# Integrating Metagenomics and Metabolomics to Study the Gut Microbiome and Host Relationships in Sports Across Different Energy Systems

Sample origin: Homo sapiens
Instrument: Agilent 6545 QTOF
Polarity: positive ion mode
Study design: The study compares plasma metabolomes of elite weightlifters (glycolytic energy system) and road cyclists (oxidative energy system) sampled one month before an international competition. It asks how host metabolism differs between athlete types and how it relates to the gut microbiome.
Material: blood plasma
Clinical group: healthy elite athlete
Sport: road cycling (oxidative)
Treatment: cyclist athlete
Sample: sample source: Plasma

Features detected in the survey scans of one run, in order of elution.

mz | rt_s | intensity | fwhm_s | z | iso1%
520.337 | 800 | 1.2e3 | 8 | - | -
752.562 | 800 | 1.2e3 | 19 | - | -
326.397 | 800 | 1.2e3 | 8 | - | -
798.629 | 800 | 1.1e3 | 14 | - | -
719.572 | 800 | 1.1e3 | 20 | - | -
118.098 | 800 | 1.1e3 | 4 | - | -
592.470 | 801 | 2.2e3 | 45 | - | -
341.287 | 801 | 1.6e3 | 14 | - | -
114.092 | 801 | 1.2e3 | 7 | - | -
865.524 | 802 | 1.2e3 | 8 | - | -
585.376 | 802 | 1.2e3 | 12 | - | -
285.243 | 803 | 3.4e3 | 5 | - | -
486.379 | 803 | 2.7e3 | 5 | - | -
820.601 | 803 | 2.2e3 | 25 | 1 | 43
421.331 | 803 | 1.9e3 | 7 | - | -
253.253 | 803 | 1.5e3 | 6 | - | -
223.169 | 803 | 1.3e3 | 8 | - | -
425.365 | 803 | 1.1e3 | 13 | - | -
376.320 | 804 | 2.6e3 | 5 | - | -
337.329 | 804 | 1.9e3 | 4 | - | -
888.509 | 804 | 1.1e3 | 9 | - | -
73.945 | 804 | 1.1e3 | 9 | - | -
529.350 | 805 | 3.0e3 | 4 | - | -
282.280 | 805 | 2.9e3 | 6 | - | -
583.325 | 805 | 2.8e3 | 7 | 1 | 30
797.589 | 805 | 1.7e3 | 21 | - | -
455.377 | 805 | 1.2e3 | 11 | - | -
825.566 | 805 | 1.1e3 | 19 | - | -
776.575 | 806 | 3.0e3 | 6 | 1 | 45
790.612 | 806 | 1.7e3 | 14 | - | -
864.484 | 806 | 1.4e3 | 35 | - | -
513.420 | 806 | 1.4e3 | 12 | - | -
285.335 | 806 | 1.3e3 | 7 | - | -
551.469 | 806 | 1.2e3 | 21 | - | -
631.483 | 806 | 1.1e3 | 7 | - | -
744.553 | 807 | 1.3e3 | 16 | - | -
468.441 | 808 | 4.7e3 | 6 | - | -
907.491 | 808 | 1.2e3 | 17 | - | -
860.667 | 808 | 1.1e3 | 20 | - | -
277.217 | 809 | 1.8e3 | 22 | - | -
